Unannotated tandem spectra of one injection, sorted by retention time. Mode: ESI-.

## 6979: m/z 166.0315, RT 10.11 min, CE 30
strong (>30%): 86.4781 145.2957

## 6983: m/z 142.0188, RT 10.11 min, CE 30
strong (>30%): 84.9074 75.2529 100.0075 99.6818

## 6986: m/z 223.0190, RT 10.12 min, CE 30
strong (>30%): 141.0154
weak (<5%): 99.0051 141.0517

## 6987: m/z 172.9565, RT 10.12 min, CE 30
strong (>30%): 154.9459
medium (5-30%): 172.9565
weak (<5%): 76.9685

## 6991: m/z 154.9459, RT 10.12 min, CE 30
strong (>30%): 154.9458
medium (5-30%): 72.9916
weak (<5%): 73.0275 129.0310

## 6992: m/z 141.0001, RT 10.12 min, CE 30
strong (>30%): 101.8822 74.0395 107.1096 127.0020 84.8796 85.9996 82.8941 95.0506 98.0302 103.9347 115.1108 89.1014

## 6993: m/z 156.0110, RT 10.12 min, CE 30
strong (>30%): 156.0110 92.0490
weak (<5%): 79.9796 78.9717

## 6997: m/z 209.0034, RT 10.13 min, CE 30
strong (>30%): 126.9997
medium (5-30%): 141.0150
weak (<5%): 166.9829 76.9684 84.9895 201.8820 157.0265 127.0359

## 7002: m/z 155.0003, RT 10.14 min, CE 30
strong (>30%): 72.9915
medium (5-30%): 73.0281 94.9787 76.9692 151.1320

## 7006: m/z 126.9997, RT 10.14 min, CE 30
strong (>30%): 79.9846 123.5090 110.5917 97.5526

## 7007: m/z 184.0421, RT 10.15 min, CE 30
strong (>30%): 184.0422
medium (5-30%): 166.0318 76.9685
weak (<5%): 94.9791 182.0265 166.0849 106.9466

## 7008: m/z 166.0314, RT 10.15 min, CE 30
strong (>30%): 148.0213 166.0307 75.0023 125.0825 123.9755

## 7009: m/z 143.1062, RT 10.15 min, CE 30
strong (>30%): 143.1064
medium (5-30%): 80.8498

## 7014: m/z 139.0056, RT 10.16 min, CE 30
strong (>30%): 96.9585 139.0056
medium (5-30%): 89.8633
weak (<5%): 92.8623

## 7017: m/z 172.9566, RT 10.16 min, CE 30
strong (>30%): 154.9459
medium (5-30%): 172.9565

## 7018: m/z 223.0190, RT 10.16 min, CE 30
strong (>30%): 141.0154
weak (<5%): 99.0048 141.0519

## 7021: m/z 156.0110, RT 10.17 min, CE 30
strong (>30%): 156.0109 92.0490
weak (<5%): 79.9795 78.9718

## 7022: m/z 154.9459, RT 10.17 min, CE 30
strong (>30%): 154.9458
medium (5-30%): 72.9916 73.0279
weak (<5%): 92.0487 94.9786 100.9499

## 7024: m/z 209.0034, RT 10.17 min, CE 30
strong (>30%): 126.9997
medium (5-30%): 141.0155 76.9686
weak (<5%): 99.0048 166.9827 84.9894 203.1652 203.9118 167.8792

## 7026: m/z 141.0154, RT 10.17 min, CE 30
strong (>30%): 129.8287 123.9112 78.0673 87.9970 106.0781 106.9124 74.0594 73.8832 120.0153 123.8287 139.1269 130.8507 137.1734 129.1041 120.0049 138.1725

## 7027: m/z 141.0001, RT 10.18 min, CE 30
strong (>30%): 106.0982 97.1185 126.0046 112.1451 102.9558 94.0063 109.9843 72.0832 103.0418 73.9963 104.9926 102.0617 70.9723 106.1343

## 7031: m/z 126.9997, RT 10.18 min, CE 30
strong (>30%): 126.9035
medium (5-30%): 126.9392

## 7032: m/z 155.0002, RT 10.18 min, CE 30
strong (>30%): 72.9915
medium (5-30%): 73.0279 94.9795 100.8803 100.8652

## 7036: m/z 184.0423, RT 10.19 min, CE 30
strong (>30%): 184.0423
medium (5-30%): 166.0313 76.9685
weak (<5%): 94.9789 182.0272 164.0158 144.9069

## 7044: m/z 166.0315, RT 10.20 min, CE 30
strong (>30%): 146.9460 99.0741 110.0937

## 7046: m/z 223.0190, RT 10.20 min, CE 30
strong (>30%): 141.0154
weak (<5%): 99.0047 141.0518

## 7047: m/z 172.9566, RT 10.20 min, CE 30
strong (>30%): 154.9458
medium (5-30%): 172.9565
weak (<5%): 76.9684

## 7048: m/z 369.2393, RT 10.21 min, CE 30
strong (>30%): 198.5374 218.9480
medium (5-30%): 88.6801 236.6779 132.3666 109.1300 178.4220 135.8244

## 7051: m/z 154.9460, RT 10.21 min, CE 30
strong (>30%): 154.9459
medium (5-30%): 72.9915
weak (<5%): 73.0277 81.0813 108.9687

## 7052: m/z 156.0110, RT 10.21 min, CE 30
strong (>30%): 156.0110 92.0490
weak (<5%): 79.9797 78.9719

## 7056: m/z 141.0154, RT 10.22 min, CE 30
strong (>30%): 123.9724 121.0747 71.0634 136.0161 130.1017 100.9980 93.0337 116.1130 122.9857 121.9308 84.0924 90.0392 71.0585

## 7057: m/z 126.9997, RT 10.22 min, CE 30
strong (>30%): 76.2053 94.7311 72.4246

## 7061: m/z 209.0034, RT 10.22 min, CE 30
strong (>30%): 126.9998
medium (5-30%): 141.0153
weak (<5%): 166.9815 127.0359 191.0551 76.9681 102.9554

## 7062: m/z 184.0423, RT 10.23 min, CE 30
strong (>30%): 184.0422
medium (5-30%): 166.0318 76.9684
weak (<5%): 94.9789 182.0267 171.1649 166.0863 93.9578 102.0825

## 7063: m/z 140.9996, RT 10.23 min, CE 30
strong (>30%): 95.3227 115.6433

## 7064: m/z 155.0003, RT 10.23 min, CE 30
strong (>30%): 72.9916
medium (5-30%): 73.0279 85.0676 76.9495 83.0012

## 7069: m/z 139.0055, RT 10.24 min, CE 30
strong (>30%): 96.9586
medium (5-30%): 139.0057
weak (<5%): 102.9295 72.9711

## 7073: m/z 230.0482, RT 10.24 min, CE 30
strong (>30%): 140.6098 80.8429 82.2198 178.4885 176.2342 79.0670 152.1418 182.7017

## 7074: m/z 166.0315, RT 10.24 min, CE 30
strong (>30%): 154.7897 139.9182 154.2320 102.7764

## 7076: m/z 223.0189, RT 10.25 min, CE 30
strong (>30%): 141.0154
weak (<5%): 99.0051 141.0510

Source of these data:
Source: Homo sapiens
Acquired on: Thermo Q Exactive Plus Orbitrap
Preparation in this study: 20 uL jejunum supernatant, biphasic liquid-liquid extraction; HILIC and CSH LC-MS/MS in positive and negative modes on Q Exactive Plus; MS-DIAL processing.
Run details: material: jejunum lumen supernatant; method: CSH, negative mode; time: time point 2; factor: Time point 2
Project: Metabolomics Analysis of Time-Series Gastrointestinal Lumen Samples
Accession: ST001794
